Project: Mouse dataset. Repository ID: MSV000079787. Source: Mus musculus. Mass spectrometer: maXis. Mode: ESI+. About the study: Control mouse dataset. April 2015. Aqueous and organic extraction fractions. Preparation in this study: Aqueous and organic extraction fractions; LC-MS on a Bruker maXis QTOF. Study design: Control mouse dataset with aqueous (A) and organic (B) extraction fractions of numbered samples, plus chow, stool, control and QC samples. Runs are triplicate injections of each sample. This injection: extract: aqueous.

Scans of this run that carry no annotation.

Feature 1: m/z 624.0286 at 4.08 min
m/e, Abundance
331.9531, 3.40
393.9724, 3.20
413.9785, 2.31
415.9725, 2.86
455.9854, 2.62
475.9942, 2.48
477.9898, 4.98
540.0051, 12.46
541.0043, 2.72
558.0163, 5.58
622.0294, 100.00
624.0323, 2.44

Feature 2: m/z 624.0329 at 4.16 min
m/e, Abundance
393.9701, 3.43
413.9777, 2.36
415.9683, 2.03
455.9860, 3.58
475.9913, 3.20
477.9918, 3.97
540.0040, 13.81
541.0078, 2.67
558.0184, 3.96
622.0285, 100.00
624.0302, 2.42

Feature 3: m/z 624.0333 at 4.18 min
m/e, Abundance
331.9547, 2.82
393.9689, 2.25
413.9763, 2.30
415.9691, 2.08
455.9858, 3.55
475.9929, 3.61
477.9904, 6.20
540.0066, 12.18
558.0150, 5.47
622.0278, 100.00
624.0318, 3.01

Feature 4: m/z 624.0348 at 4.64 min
m/e, Abundance
129.1028, 2.66
331.9509, 2.28
351.9580, 2.20
393.9735, 3.10
413.9802, 2.60
415.9707, 2.69
455.9882, 4.00
457.9832, 2.09
475.9943, 2.48
477.9901, 4.44
540.0059, 14.10
541.0041, 2.20
558.0195, 4.54
622.0293, 100.00
624.0350, 3.22

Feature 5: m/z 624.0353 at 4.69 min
m/e, Abundance
393.9719, 3.26
413.9776, 3.15
415.9736, 2.63
455.9861, 3.36
475.9915, 3.09
477.9884, 5.59
540.0048, 13.60
541.0129, 2.46
558.0170, 7.11
622.0293, 100.00
624.0316, 2.68

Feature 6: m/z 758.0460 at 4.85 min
m/e, Abundance
110.0708, 21.95
120.0806, 19.25
129.1012, 100.00
130.1038, 22.84
159.0884, 20.68
173.1274, 19.79
187.1043, 18.70
199.1030, 19.79
201.0832, 16.37
213.0875, 16.91
226.1133, 15.83
233.1691, 17.63
240.1284, 40.28
241.0823, 23.38
244.1286, 16.37
246.0755, 15.65
261.1539, 25.54
262.1446, 15.11
263.1038, 20.86
266.1479, 24.82
281.1304, 26.44
330.1305, 15.11
342.1325, 14.93
387.1455, 17.26
389.2512, 16.72
553.6534, 17.09
555.2830, 15.11
579.3295, 16.19
587.7800, 16.72
596.6686, 16.37
611.2959, 16.00
623.3083, 14.93
682.1065, 14.93
691.8139, 17.98
752.3901, 15.47
758.0456, 33.98

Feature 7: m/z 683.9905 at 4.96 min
m/e, Abundance
110.0734, 17.31
129.1002, 37.82
131.0986, 10.89
155.0930, 13.15
159.0838, 17.63
171.0761, 13.31
224.0622, 10.89
226.1618, 26.29
309.1945, 13.31
340.1258, 12.18
341.1726, 12.66
342.3332, 12.50
366.1731, 12.18
383.9220, 12.34
390.2102, 12.50
397.7116, 11.70
410.3525, 11.86
428.2557, 11.06
441.7191, 11.70
459.1418, 11.06
467.5428, 13.62
486.2388, 11.06
489.2377, 12.66
512.2416, 12.18
535.5128, 14.75
539.0464, 13.15
540.0141, 13.46
550.3052, 14.59
554.5994, 11.70
591.9630, 11.38
598.2001, 11.86
622.0264, 100.00
623.0432, 12.18
632.3898, 11.38
636.2867, 13.31
640.7603, 13.62

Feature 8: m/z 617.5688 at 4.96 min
m/e, Abundance
120.0798, 19.84
129.1020, 24.58
136.0715, 39.38
155.0820, 23.18
159.0906, 31.84
161.0894, 19.84
186.1240, 29.88
188.9232, 20.67
209.1429, 22.35
213.1258, 23.46
215.9797, 21.23
217.1248, 23.18
237.1309, 64.26
251.1079, 21.51
331.9417, 23.18
334.1729, 19.56
341.1580, 21.79
393.9859, 25.71
399.2213, 19.56
408.7013, 21.23
414.2077, 30.44
424.1948, 21.79
451.2102, 21.23
472.2666, 19.84
505.6819, 19.84
518.0280, 23.46
519.2766, 20.95
519.9932, 21.23
520.7220, 21.79
529.0845, 19.56
540.0107, 100.00
550.9637, 20.67
558.0087, 23.46
568.5214, 20.67
597.3289, 29.61
603.9396, 19.84

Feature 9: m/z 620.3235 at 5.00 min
m/e, Abundance
123.9929, 6.81
129.1022, 7.71
136.0709, 5.19
167.9996, 6.34
204.9734, 5.95
269.9396, 11.00
274.9376, 5.33
289.9447, 9.57
290.9288, 5.86
292.9225, 5.43
309.9465, 5.47
311.9458, 9.09
331.9500, 12.29
333.9511, 7.33
336.9471, 5.71
349.9659, 6.67
351.9597, 12.57
353.9609, 15.10
391.9712, 6.24
393.9676, 26.56
413.9735, 18.71
414.9835, 5.81
415.9706, 17.38
416.9660, 6.00
433.9781, 8.00
455.9821, 24.43
456.9876, 5.33
457.9815, 9.81
458.9839, 5.67
475.9951, 30.91
477.9873, 46.04
493.9879, 8.57
494.0175, 6.57
540.0069, 100.00
541.0060, 14.62
558.0182, 48.85

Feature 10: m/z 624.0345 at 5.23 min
m/e, Abundance
393.9714, 2.58
415.9727, 2.36
455.9863, 3.42
475.9950, 3.70
477.9894, 6.32
540.0059, 13.87
558.0122, 3.33
622.0297, 100.00
624.0291, 3.31

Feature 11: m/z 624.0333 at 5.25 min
m/e, Abundance
289.9411, 2.65
351.9537, 2.21
393.9726, 4.91
413.9799, 2.93
415.9706, 2.87
455.9892, 2.78
477.9922, 4.91
540.0073, 12.56
558.0191, 3.98
622.0296, 100.00
624.0290, 2.47

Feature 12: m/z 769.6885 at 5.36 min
m/e, Abundance
104.0508, 40.33
115.0831, 23.96
129.1021, 69.58
130.1035, 25.12
136.0756, 44.24
149.0754, 61.52
157.0951, 28.10
170.0612, 23.73
173.1316, 34.79
187.1469, 33.18
199.1827, 23.73
201.1241, 28.10
211.1081, 30.42
216.0984, 23.27
227.1628, 29.27
240.1352, 32.96
243.1396, 39.40
258.1130, 23.05
260.1049, 100.00
339.2084, 24.43
356.1541, 25.81
357.1758, 27.66
371.1962, 25.34
372.1645, 23.96
373.1877, 52.98
393.1389, 23.27
401.1663, 36.65
426.2574, 29.03
483.2892, 27.20
640.3299, 27.42
656.4484, 23.27
668.8964, 24.66
697.4308, 25.81
724.4351, 24.43
732.9574, 23.27
740.4208, 23.50

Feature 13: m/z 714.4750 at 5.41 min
m/e, Abundance
102.0528, 25.27
104.0529, 38.01
120.0798, 34.52
129.1015, 100.00
130.1038, 17.40
136.0755, 49.37
143.1159, 26.83
149.0748, 14.75
157.0995, 18.04
181.1002, 17.58
185.0916, 15.56
186.1248, 22.89
187.0703, 16.21
187.1428, 38.45
195.1123, 15.30
197.1259, 14.65
199.1062, 15.01
209.0935, 29.59
211.1410, 14.28
214.1523, 23.25
228.1710, 17.49
229.1193, 21.79
239.1511, 19.32
240.1336, 18.96
244.0898, 17.03
251.1099, 18.04
260.1075, 83.89
304.1140, 19.69
343.2365, 14.28
357.1724, 17.13
373.1847, 18.77
421.2190, 14.28
625.2847, 16.66
630.3153, 17.86
652.8871, 14.75
661.4015, 24.17

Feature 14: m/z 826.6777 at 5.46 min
m/e, Abundance
101.0701, 19.84
104.0533, 35.52
110.0772, 26.20
120.0785, 49.80
129.1012, 100.00
130.1031, 21.63
136.0770, 38.70
143.0800, 22.22
155.0787, 38.09
159.0795, 20.63
172.1137, 20.84
173.1294, 28.56
186.1231, 20.04
200.1403, 21.23
201.0908, 20.63
201.1245, 26.78
202.1251, 21.83
215.1344, 28.56
217.0831, 24.01
224.1046, 21.83
226.1562, 23.22
233.1630, 45.24
237.1269, 24.80
240.0981, 26.98
245.0784, 27.17
257.1916, 19.84
261.1618, 21.63
265.1206, 20.43
285.1374, 25.39
293.1230, 20.84
301.1114, 24.40
425.2865, 19.84
510.2247, 23.01
624.3236, 19.64
745.3518, 20.24
773.3849, 21.83

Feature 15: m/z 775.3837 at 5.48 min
m/e, Abundance
104.0535, 37.28
110.0686, 22.31
120.0805, 35.25
129.1023, 100.00
130.1030, 32.76
136.0747, 26.37
149.0712, 29.49
181.0930, 28.25
186.0928, 22.00
186.1297, 19.65
187.0696, 20.59
187.1422, 31.20
197.1298, 17.94
201.1261, 19.35
215.1406, 28.71
242.1409, 20.59
243.1314, 20.59
251.1547, 33.54
253.1673, 23.86
254.1477, 19.81
260.1069, 54.93
261.1602, 24.65
300.1171, 18.09
344.1884, 23.56
373.1789, 19.51
374.1890, 20.13
411.2522, 24.02
453.7956, 17.16
520.2602, 18.41
537.2792, 18.41
541.3273, 28.39
593.6683, 16.85
604.4064, 19.19
618.6685, 19.19
726.4254, 20.13
753.4612, 18.87

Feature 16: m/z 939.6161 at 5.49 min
m/e, Abundance
102.0526, 16.53
120.0787, 20.03
129.1026, 95.31
130.1038, 18.70
141.1003, 18.03
157.0982, 19.03
158.0943, 17.20
187.1422, 47.75
195.1115, 18.20
199.0774, 17.70
201.1199, 36.23
215.1432, 19.36
243.1296, 22.71
244.1040, 17.03
254.1487, 18.53
260.1047, 100.00
344.1945, 18.53
356.7263, 16.03
373.1836, 32.89
520.2614, 16.53
591.3250, 16.70
604.8841, 21.03
642.8981, 17.53
654.3610, 16.03
665.8813, 17.03
668.8926, 18.03
669.3989, 16.36
727.9199, 20.36
731.8896, 16.70
782.4366, 20.53
797.0137, 18.36
829.9915, 19.03
836.1854, 15.86
862.9661, 21.03
890.6946, 18.36
927.7000, 23.71

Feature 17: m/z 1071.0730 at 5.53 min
m/e, Abundance
129.1021, 47.51
136.0724, 23.62
186.1225, 19.95
187.1396, 43.58
204.0993, 21.52
214.1205, 33.08
215.1370, 28.88
260.1057, 100.00
297.1873, 26.51
298.1813, 23.62
344.1783, 35.96
373.1877, 55.91
427.1902, 20.21
520.2798, 25.46
521.2549, 24.67
567.2928, 19.95
619.3267, 29.13
667.3763, 20.47
675.3951, 29.66
676.3908, 26.25
691.0345, 25.73
731.9198, 24.41
747.4241, 24.15
789.9597, 23.10
838.4691, 26.51
885.4865, 24.15
903.4883, 24.67
909.5065, 24.15
910.5208, 27.56
913.3291, 19.95
915.2849, 20.74
979.5560, 21.00
1017.8102, 20.74
1025.8516, 20.47
1038.4860, 19.95
1064.5190, 24.41

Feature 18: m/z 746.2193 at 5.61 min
m/e, Abundance
120.0794, 36.94
129.1021, 100.00
136.0753, 37.30
155.0808, 18.95
198.1258, 16.10
199.0722, 16.86
199.1089, 24.43
201.0833, 19.32
201.1272, 28.59
212.1121, 16.86
217.0803, 17.04
226.1177, 29.54
226.1517, 21.02
227.1020, 18.55
239.1481, 16.66
243.1364, 17.80
244.1259, 22.35
251.1015, 17.61
295.9603, 17.42
325.1896, 15.72
331.1615, 20.08
355.1970, 17.24
370.2375, 16.48
401.1679, 17.61
468.2138, 16.86
485.2867, 16.86
488.2329, 20.26
506.2834, 15.72
600.2765, 17.04
621.0795, 16.48
622.0248, 16.66
635.3273, 17.24
642.2974, 19.51
663.7537, 16.48
686.3808, 20.46
722.3478, 17.42

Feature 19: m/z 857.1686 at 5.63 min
m/e, Abundance
104.0524, 52.25
110.0722, 27.49
120.0816, 34.74
129.1011, 79.00
136.0739, 27.49
143.1157, 30.76
186.1229, 74.76
187.1400, 62.26
188.1430, 29.25
198.1269, 31.25
201.1222, 47.24
209.0914, 25.76
215.1378, 59.23
232.1084, 32.74
240.1350, 30.00
243.1325, 26.76
244.0900, 30.76
260.1044, 100.00
261.1539, 29.76
282.1089, 37.26
300.1173, 72.51
344.1779, 40.26
373.1844, 66.75
564.0031, 26.49
602.3590, 27.49
655.3609, 32.25
661.9145, 36.74
718.3884, 32.01
725.9351, 59.77
740.6267, 34.01
781.9429, 28.25
786.9723, 26.25
789.9736, 38.26
807.3994, 26.49
811.4344, 26.49
844.4559, 31.25

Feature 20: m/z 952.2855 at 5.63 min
m/e, Abundance
110.0711, 39.31
120.0789, 22.19
129.1010, 48.39
136.0714, 29.15
149.0730, 55.08
157.0959, 30.74
185.0935, 26.73
187.1459, 41.70
188.1496, 32.62
213.1256, 27.81
243.1293, 39.31
245.0694, 21.66
260.1067, 100.00
260.1442, 24.60
357.1736, 30.22
373.1836, 31.01
486.2471, 24.60
502.8280, 23.79
512.2034, 29.42
571.3431, 30.49
592.2481, 22.19
657.3290, 30.49
661.9140, 23.27
684.3964, 24.33
715.4216, 36.89
725.4425, 25.93
732.9503, 22.19
763.5548, 23.54
789.9747, 27.54
790.4692, 28.88
790.9858, 24.87
798.4614, 25.66
852.3068, 21.92
872.4163, 23.79
873.7518, 24.60
910.5077, 29.96

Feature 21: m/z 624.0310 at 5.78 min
m/e, Abundance
331.9539, 2.40
393.9691, 6.04
413.9785, 3.17
415.9677, 2.83
455.9854, 3.08
475.9940, 4.94
477.9884, 5.14
540.0047, 14.92
541.0102, 2.28
558.0191, 4.73
622.0280, 100.00
624.0327, 3.96

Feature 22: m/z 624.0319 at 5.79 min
m/e, Abundance
331.9493, 2.28
393.9711, 5.51
415.9757, 3.43
455.9878, 3.31
475.9919, 4.37
477.9900, 6.54
540.0040, 12.48
541.0114, 3.29
558.0196, 3.38
622.0286, 100.00
624.0329, 3.66

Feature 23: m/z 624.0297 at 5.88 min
m/e, Abundance
331.9548, 2.60
393.9674, 4.07
415.9725, 2.56
455.9871, 2.73
475.9924, 4.20
477.9880, 6.21
540.0045, 11.87
558.0135, 3.83
622.0284, 100.00
624.0312, 3.60

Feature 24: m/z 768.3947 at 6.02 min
m/e, Abundance
104.0525, 32.40
119.0540, 18.09
120.0774, 20.47
129.1006, 100.00
136.0789, 28.42
159.0775, 21.07
167.1217, 22.07
185.0924, 19.89
200.1407, 16.70
209.0971, 23.46
212.1016, 17.30
215.1346, 22.46
232.1094, 21.07
235.1094, 17.10
239.1461, 18.09
242.1465, 17.30
243.1304, 19.29
260.1020, 36.38
288.1333, 21.28
299.1537, 19.08
299.1809, 21.07
304.1118, 17.30
312.1393, 21.07
369.1686, 19.08
373.1925, 17.90
439.2800, 16.10
478.7470, 16.50
523.2459, 22.46
531.2954, 16.30
542.3267, 17.10
639.4162, 17.30
652.3187, 19.68
669.4071, 19.29
692.4350, 21.07
740.7303, 18.09
761.4291, 17.90

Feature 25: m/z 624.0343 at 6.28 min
m/e, Abundance
393.9699, 4.08
413.9827, 2.24
415.9702, 3.52
455.9873, 2.59
475.9910, 3.45
477.9879, 6.04
540.0056, 11.90
541.0118, 2.13
558.0116, 6.76
622.0283, 100.00
624.0364, 3.00

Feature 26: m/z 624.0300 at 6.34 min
m/e, Abundance
393.9744, 3.35
415.9709, 3.09
455.9911, 2.80
475.9916, 2.92
477.9892, 5.08
540.0023, 11.87
541.0120, 2.46
558.0175, 6.13
622.0288, 100.00
624.0294, 3.89

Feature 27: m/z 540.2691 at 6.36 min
m/e, Abundance
139.0500, 5.81
161.0468, 5.01
162.0271, 8.03
179.0482, 10.66
180.0512, 5.17
193.9207, 4.93
207.1309, 5.73
233.1886, 100.00
234.0638, 6.84
234.1924, 13.21
279.1319, 5.49
306.1677, 5.81
308.0894, 18.37
308.1302, 4.85
309.0974, 4.77
310.0845, 6.05
319.1170, 4.93
335.1740, 5.89
342.2320, 5.01
361.9365, 4.85
383.0177, 4.77
398.9468, 4.93
399.0780, 5.25
401.8739, 4.77
406.3628, 5.01
417.0761, 4.85
420.9014, 4.77
421.2444, 5.17
421.9759, 5.49
425.7989, 4.93
437.5044, 5.01
455.5111, 5.89
463.9645, 4.77
471.2549, 5.89
478.0101, 4.77
527.9678, 6.45

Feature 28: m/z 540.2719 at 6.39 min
m/e, Abundance
114.0394, 7.78
130.0524, 6.99
156.0997, 7.78
162.0222, 8.00
170.0338, 7.78
179.0495, 17.36
186.0834, 6.76
188.0978, 7.21
199.0901, 6.99
215.0398, 10.26
217.1605, 6.76
233.0246, 7.89
233.0585, 6.65
233.1883, 100.00
234.1884, 13.53
254.2079, 7.10
298.1559, 6.88
304.9466, 8.57
308.0982, 7.44
309.0889, 6.76
330.9644, 8.00
337.3674, 6.54
338.9337, 7.78
348.6608, 7.33
351.2297, 7.21
355.2620, 7.10
363.1149, 6.76
408.1982, 6.88
416.4179, 6.76
426.4151, 7.56
429.9732, 6.54
443.5361, 8.57
445.2269, 7.10
468.2483, 8.12
474.7738, 6.76
533.7684, 9.25

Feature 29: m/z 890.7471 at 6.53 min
m/e, Abundance
120.0801, 96.29
126.0561, 24.21
129.1010, 100.00
136.0774, 38.31
159.1129, 27.93
171.1115, 30.86
171.1523, 27.39
186.0897, 35.91
186.1254, 28.98
187.0805, 23.40
187.1050, 46.80
208.1076, 26.32
217.1482, 30.59
222.1655, 28.47
223.1128, 27.12
229.1233, 27.93
235.1064, 23.13
239.1435, 27.93
240.1348, 26.59
243.1553, 24.73
258.1398, 27.12
267.1664, 28.20
278.1187, 27.66
286.1394, 27.39
339.2417, 26.32
357.2229, 26.07
415.1543, 24.46
415.2411, 23.40
431.2206, 30.59
574.3253, 33.76
594.3284, 25.27
678.5977, 26.86
703.3680, 33.52
718.3703, 23.94
737.9108, 26.86
776.4227, 26.86

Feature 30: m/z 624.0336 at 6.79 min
m/e, Abundance
331.9503, 4.08
393.9679, 2.17
413.9768, 2.34
415.9713, 2.07
455.9881, 2.59
475.9945, 3.21
477.9905, 3.63
540.0075, 11.35
541.0088, 2.64
558.0167, 6.34
622.0286, 100.00
624.0319, 2.85

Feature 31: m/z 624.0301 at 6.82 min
m/e, Abundance
331.9505, 2.31
393.9696, 3.31
415.9713, 3.23
455.9849, 2.54
475.9898, 3.52
477.9897, 6.20
540.0056, 12.09
541.0024, 2.12
558.0151, 4.55
622.0280, 100.00
624.0286, 4.17

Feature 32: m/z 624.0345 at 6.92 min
m/e, Abundance
393.9659, 3.76
415.9695, 3.27
455.9836, 2.46
457.9870, 2.02
475.9962, 2.63
477.9874, 6.25
540.0056, 11.72
558.0096, 5.54
622.0284, 100.00
624.0344, 3.45

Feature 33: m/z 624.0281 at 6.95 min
m/e, Abundance
393.9708, 4.87
415.9724, 2.10
455.9840, 2.10
475.9923, 5.34
477.9897, 5.54
540.0062, 15.80
558.0145, 4.22
622.0285, 100.00
624.0314, 2.94

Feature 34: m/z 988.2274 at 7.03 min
m/e, Abundance
120.0803, 64.60
129.1025, 46.80
133.0604, 33.76
136.0750, 60.30
155.0802, 22.47
159.0791, 20.24
171.1082, 18.19
183.1129, 20.52
187.0714, 24.80
197.1278, 29.27
199.0706, 18.09
199.1079, 27.73
201.1262, 22.47
203.1022, 24.51
226.0784, 32.20
227.1037, 28.30
228.1345, 19.75
229.0823, 42.11
235.1092, 26.66
241.0893, 18.58
244.0916, 100.00
245.0976, 20.81
246.1105, 31.71
250.1189, 18.38
278.1130, 22.08
288.0821, 23.73
319.1966, 30.74
330.1677, 17.70
340.1554, 18.09
357.1429, 46.97
357.1741, 35.50
358.1403, 21.50
374.1744, 24.32
387.1570, 20.91
470.2260, 36.96
804.4436, 21.89

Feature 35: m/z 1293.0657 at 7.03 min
m/e, Abundance
114.0536, 24.74
120.0797, 36.91
129.1015, 36.18
147.1093, 23.45
187.0677, 22.72
187.1406, 20.84
218.1491, 19.82
226.1162, 19.10
228.1314, 21.85
229.0803, 36.77
233.0913, 20.54
242.1455, 25.46
244.0907, 100.00
245.0943, 26.64
246.1062, 40.97
247.1058, 18.66
255.1066, 19.10
284.1230, 20.98
298.1487, 19.82
319.1979, 29.22
343.1605, 19.53
357.1384, 74.95
357.1797, 67.14
358.1465, 27.93
359.1743, 21.70
360.1525, 26.05
374.1727, 23.88
375.1328, 19.25
450.2304, 19.10
470.2227, 50.78
558.2615, 20.69
571.2697, 32.28
601.2886, 18.81
808.3829, 19.53
884.4031, 22.72
1012.1541, 18.66

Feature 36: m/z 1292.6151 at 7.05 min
m/e, Abundance
120.0818, 32.47
129.1025, 15.98
133.0629, 18.32
197.1271, 15.44
216.0971, 23.96
226.0818, 15.23
228.0944, 17.47
229.0803, 28.96
230.1123, 15.55
243.1368, 18.32
244.0913, 100.00
245.0911, 20.76
246.1084, 29.08
310.1386, 14.90
312.1213, 17.15
319.1952, 24.17
328.1485, 18.74
340.1111, 14.70
340.1483, 14.70
343.1597, 21.73
357.1422, 71.58
358.1480, 16.72
405.1819, 18.85
424.1286, 18.42
442.2287, 19.27
458.1838, 19.59
470.2257, 38.99
471.2279, 16.72
488.2202, 17.04
553.2637, 30.35
558.2546, 19.07
571.2740, 34.72
581.2731, 14.81
674.2496, 16.61
884.3932, 16.82
1246.5870, 19.17

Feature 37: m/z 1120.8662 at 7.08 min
m/e, Abundance
114.0538, 22.86
120.0807, 75.00
129.1024, 34.47
133.0612, 26.86
136.0752, 43.51
159.0756, 23.61
187.1442, 29.74
199.1073, 29.93
201.0859, 19.89
201.1229, 30.76
203.1009, 20.07
216.0988, 28.54
217.0986, 25.56
217.1383, 19.98
226.0807, 22.86
227.1023, 26.29
228.1346, 21.56
229.0811, 35.40
229.1171, 29.17
235.1086, 34.20
244.0917, 100.00
245.0975, 21.37
246.1057, 53.71
277.1115, 19.60
319.1948, 21.37
357.1381, 72.12
357.1778, 30.86
358.1359, 27.22
369.1748, 19.70
374.1700, 30.49
375.1333, 23.14
410.1409, 23.23
470.2226, 44.34
571.2694, 27.51
581.2714, 32.35
709.3320, 39.40

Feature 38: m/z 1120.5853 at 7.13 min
m/e, Abundance
101.0694, 20.89
120.0802, 55.13
129.0648, 13.44
129.1048, 22.50
133.0576, 15.86
136.0758, 22.57
159.0764, 22.72
187.0708, 22.06
201.0855, 24.55
216.0979, 22.79
219.0850, 14.76
226.0811, 20.59
227.1055, 14.32
229.0826, 21.47
230.0819, 22.28
231.0968, 16.21
235.1053, 16.87
242.1476, 13.37
244.0926, 100.00
246.1074, 21.47
250.1187, 13.44
328.1529, 17.97
357.1403, 52.29
358.1466, 13.59
374.1728, 14.83
407.1603, 13.73
450.2429, 13.15
470.2204, 24.48
488.1945, 19.58
528.2288, 13.95
581.2749, 16.36
601.2895, 13.95
603.2440, 15.20
682.3011, 14.90
689.3154, 15.34
709.3339, 16.14

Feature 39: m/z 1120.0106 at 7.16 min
m/e, Abundance
114.0535, 23.90
120.0816, 44.60
129.1014, 28.20
133.0662, 21.95
136.0759, 26.98
159.0769, 24.10
169.0637, 16.10
187.1424, 15.49
199.1090, 35.18
214.1519, 17.94
217.1346, 17.94
218.1474, 18.05
226.0885, 17.85
227.1049, 29.22
229.0806, 39.09
235.1042, 17.64
244.0919, 100.00
245.0961, 16.52
246.1063, 22.36
319.1985, 30.05
357.1399, 45.85
358.1353, 27.78
371.2013, 17.75
374.1696, 18.57
410.1384, 16.61
427.1475, 16.00
442.2263, 19.38
450.2323, 25.22
451.2311, 20.62
458.1827, 17.33
470.2253, 42.26
571.2712, 19.90
581.2800, 22.56
709.3377, 39.09
746.3401, 18.66
808.3922, 20.83

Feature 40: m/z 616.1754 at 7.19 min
m/e, Abundance
137.0691, 5.65
156.9761, 5.04
157.0958, 5.30
226.1311, 5.30
231.0871, 5.56
235.1162, 5.04
250.0994, 5.56
348.4190, 5.04
366.9131, 5.13
387.8897, 5.13
391.0396, 6.26
413.9519, 5.56
420.2376, 5.91
432.6553, 6.34
433.2724, 5.30
444.1982, 7.04
449.9422, 5.56
460.2164, 5.47
468.9156, 5.99
469.9937, 5.65
479.0149, 5.91
490.3985, 5.56
492.9492, 5.65
498.1438, 6.08
501.8797, 5.13
502.4684, 5.21
519.3193, 5.39
544.1636, 5.73
547.6232, 5.73
555.1782, 8.43
556.2144, 6.87
557.1623, 44.65
558.1589, 23.80
592.2817, 5.56
614.1732, 12.16
616.1747, 100.00
